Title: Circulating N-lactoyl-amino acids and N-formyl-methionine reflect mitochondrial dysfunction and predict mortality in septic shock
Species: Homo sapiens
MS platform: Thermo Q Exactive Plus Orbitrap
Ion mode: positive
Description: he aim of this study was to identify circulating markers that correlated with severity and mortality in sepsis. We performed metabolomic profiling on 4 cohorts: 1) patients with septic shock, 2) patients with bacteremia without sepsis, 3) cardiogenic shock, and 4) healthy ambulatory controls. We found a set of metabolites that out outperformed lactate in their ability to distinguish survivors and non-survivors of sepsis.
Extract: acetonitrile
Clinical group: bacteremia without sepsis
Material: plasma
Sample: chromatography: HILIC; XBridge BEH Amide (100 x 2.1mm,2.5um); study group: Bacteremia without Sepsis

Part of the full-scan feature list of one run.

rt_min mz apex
14.11 312.147 3.1e4
14.11 334.913 3.1e4
14.14 199.009 1.5e5
14.14 295.191 1.4e5
14.14 167.037 7.4e4
14.14 311.163 3.7e4
14.16 191.074 2.8e5
14.16 409.200 6.2e4
14.16 222.113 3.1e4
14.18 75.055 6.1e5
14.18 231.066 4.6e5
14.18 194.118 4.3e5
14.18 189.058 3.2e5
14.18 165.022 1.3e5
14.18 259.061 1.0e5
14.18 134.118 8.9e4
14.18 245.024 8.4e4
14.18 338.163 7.2e4
14.18 247.040 7.1e4
14.18 175.985 6.5e4
14.18 350.111 3.4e4
14.18 219.069 3.3e4
14.18 256.118 2.9e4
14.20 229.051 5.9e5
14.20 346.020 9.9e4
14.20 185.081 8.5e4
14.20 157.975 7.7e4
14.20 100.051 4.8e4
14.20 159.970 3.6e4
14.20 221.090 3.6e4
14.20 265.027 3.3e4
14.20 140.002 3.3e4
14.20 155.974 3.3e4
14.20 234.134 3.0e4
14.22 199.002 1.5e5
14.22 200.997 6.4e4
14.22 202.108 5.2e4
14.24 172.133 1.4e5
14.24 217.107 1.1e5
14.24 186.149 6.7e4
14.24 223.064 6.4e4
14.24 109.101 6.3e4
14.24 192.088 5.7e4
14.24 155.107 5.2e4
14.24 368.002 4.4e4
14.24 297.083 3.8e4
14.27 114.092 4.6e5
14.27 316.189 2.0e5
14.27 339.264 1.6e5
14.27 329.005 1.4e5
14.27 200.165 1.1e5
14.27 288.004 9.7e4
14.27 126.066 8.7e4
14.27 220.133 8.1e4
14.27 173.082 8.0e4
14.27 332.162 6.9e4
14.27 108.056 6.8e4
14.27 347.017 6.7e4
14.27 135.067 6.5e4
14.27 136.076 4.8e4
14.27 159.067 4.3e4
14.27 161.081 3.9e4
14.27 234.186 3.7e4
14.27 149.060 3.1e4
14.29 228.196 3.6e5
14.29 120.056 2.8e5
14.29 214.180 1.6e5
14.29 327.008 1.6e5
14.29 134.071 1.3e5
14.29 174.078 1.1e5
14.29 399.251 9.9e4
14.29 137.071 9.2e4
14.29 143.118 7.5e4
14.29 149.082 7.5e4
14.29 294.206 7.5e4
14.29 163.076 6.4e4
14.29 197.989 6.3e4
14.29 199.169 5.5e4
14.29 95.086 4.9e4
14.29 98.984 4.8e4
14.29 136.087 4.8e4
14.29 331.002 4.7e4
14.29 309.986 4.7e4
14.29 354.285 4.6e4
14.29 227.176 4.2e4
14.29 239.128 4.1e4
14.29 267.172 4.0e4
14.29 110.060 3.8e4
14.29 177.055 3.7e4
14.29 227.201 3.3e4
14.29 235.061 3.3e4
14.29 124.051 3.2e4
14.29 368.999 3.1e4
14.31 279.159 2.3e5
14.31 415.212 1.2e5
14.31 288.254 1.0e5
14.31 432.238 1.0e5
14.31 158.154 6.2e4
14.31 473.265 5.5e4
14.31 179.118 5.0e4
14.31 163.098 4.2e4
14.31 358.201 3.9e4
14.31 211.169 3.3e4
14.31 177.077 3.3e4
14.31 255.232 3.0e4
14.31 269.248 3.0e4
14.31 304.248 2.8e4
14.31 286.274 2.8e4
14.33 149.024 4.7e5
14.33 91.054 1.9e5
14.33 205.086 1.4e5
14.33 262.238 1.0e5
14.33 258.243 7.1e4
14.33 107.070 2.9e4
14.35 314.147 1.0e5
14.35 146.071 3.5e4
14.35 147.055 2.8e4
14.37 290.269 8.2e5
14.37 256.264 1.6e5
14.37 282.279 1.2e5
14.37 318.300 8.6e4
14.37 353.266 7.0e4
14.37 148.087 4.1e4
14.37 111.067 3.5e4
14.37 352.321 3.1e4
14.37 160.087 3.1e4
14.37 336.326 2.9e4
14.37 272.259 2.9e4
14.37 554.176 2.8e4
14.40 110.071 2.9e5
14.40 270.279 2.8e4
14.42 263.038 1.5e5
14.42 381.298 5.4e4
14.42 217.083 5.1e4
14.42 218.937 4.2e4
14.44 125.108 1.6e5
14.44 142.123 1.3e5
14.44 128.107 9.8e4
14.44 297.023 8.2e4
14.44 230.248 5.1e4
14.44 198.185 4.7e4
14.44 279.012 3.7e4
14.44 628.195 3.0e4
14.46 258.279 1.1e5
14.46 172.170 8.2e4
14.46 353.027 4.9e4
14.46 242.973 4.4e4
14.46 125.082 3.4e4
14.46 184.170 3.3e4
14.46 282.048 3.2e4
14.48 122.097 6.7e5
14.48 156.139 5.2e4
14.53 274.274 1.7e5
14.53 457.161 6.0e4
14.53 278.903 5.9e4
14.55 246.243 2.8e5
14.55 302.940 4.6e4
14.55 361.020 4.4e4
14.55 446.136 3.6e4
14.59 218.212 5.3e4
14.61 139.123 1.2e5
14.63 224.095 1.5e5
14.63 339.038 1.3e5
14.63 216.099 5.9e4
14.63 337.049 5.3e4
14.66 281.049 3.6e5
14.66 263.056 1.9e5
14.66 430.162 1.6e5
14.66 261.077 1.2e5
14.66 396.916 1.2e5
14.66 223.045 9.1e4
14.66 303.087 4.4e4
14.66 395.920 3.1e4
14.66 355.012 2.9e4
14.66 454.162 2.8e4
14.66 200.059 2.8e4
14.66 283.045 2.8e4
14.68 304.300 2.0e5
14.68 315.068 1.1e5
14.68 346.311 1.1e5
14.68 219.175 5.4e4
14.68 291.087 4.0e4
14.70 348.326 1.1e5
14.70 233.201 3.0e4
14.72 242.284 5.2e4
14.74 230.248 4.2e5
14.74 332.331 4.4e4
14.74 228.269 3.6e4
14.74 282.207 3.5e4
14.76 359.125 3.3e5
14.76 270.279 5.7e4
14.76 277.072 5.4e4
14.76 329.031 4.7e4
14.76 287.092 4.0e4
14.76 342.975 3.9e4
14.76 154.061 3.7e4
14.76 318.060 3.3e4
14.76 345.098 3.0e4
14.76 397.916 2.9e4
14.76 390.964 2.8e4
